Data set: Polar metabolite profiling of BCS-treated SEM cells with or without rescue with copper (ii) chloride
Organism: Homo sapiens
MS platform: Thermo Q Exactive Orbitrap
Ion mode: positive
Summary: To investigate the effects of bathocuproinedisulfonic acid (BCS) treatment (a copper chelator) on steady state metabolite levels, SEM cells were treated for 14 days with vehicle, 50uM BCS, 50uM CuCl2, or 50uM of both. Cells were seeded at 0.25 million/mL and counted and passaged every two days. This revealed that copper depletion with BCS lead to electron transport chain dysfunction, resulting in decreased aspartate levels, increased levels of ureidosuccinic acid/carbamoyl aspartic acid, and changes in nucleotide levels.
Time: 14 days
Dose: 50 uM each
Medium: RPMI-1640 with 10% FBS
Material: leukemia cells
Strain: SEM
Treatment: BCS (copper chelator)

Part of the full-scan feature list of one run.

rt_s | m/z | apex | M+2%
510 | 280.102 | 6.8e5 | -
510 | 247.140 | 5.0e5 | -
510 | 666.129 | 3.5e5 | -
510 | 301.031 | 1.3e5 | -
510 | 151.112 | 8.6e4 | -
510 | 308.133 | 7.6e4 | -
510 | 123.092 | 6.6e4 | -
510 | 185.117 | 6.4e4 | -
511 | 261.058 | 4.5e5 | -
511 | 183.076 | 2.1e5 | -
511 | 275.124 | 1.4e5 | -
511 | 307.026 | 9.2e4 | -
511 | 141.051 | 8.1e4 | -
513 | 398.063 | 1.4e5 | -
513 | 291.068 | 9.7e4 | -
513 | 314.097 | 9.3e4 | -
514 | 231.047 | 3.4e5 | -
514 | 347.057 | 1.3e5 | -
514 | 216.098 | 9.1e4 | -
516 | 293.010 | 8.1e5 | -
516 | 563.108 | 5.1e5 | -
516 | 348.068 | 3.4e5 | -
516 | 292.014 | 2.4e5 | -
516 | 191.103 | 2.1e5 | -
516 | 370.986 | 1.9e5 | -
516 | 302.086 | 1.8e5 | -
516 | 205.118 | 1.4e5 | -
516 | 237.108 | 1.3e5 | -
516 | 415.084 | 1.3e5 | -
516 | 187.108 | 1.2e5 | -
516 | 366.030 | 9.8e4 | -
517 | 467.042 | 2.7e5 | -
517 | 462.088 | 1.4e5 | -
517 | 308.984 | 1.3e5 | -
517 | 466.046 | 1.2e5 | -
517 | 346.123 | 1.1e5 | -
517 | 169.122 | 7.4e4 | -
517 | 396.197 | 7.0e4 | -
519 | 192.087 | 8.1e5 | -
519 | 197.056 | 5.8e5 | -
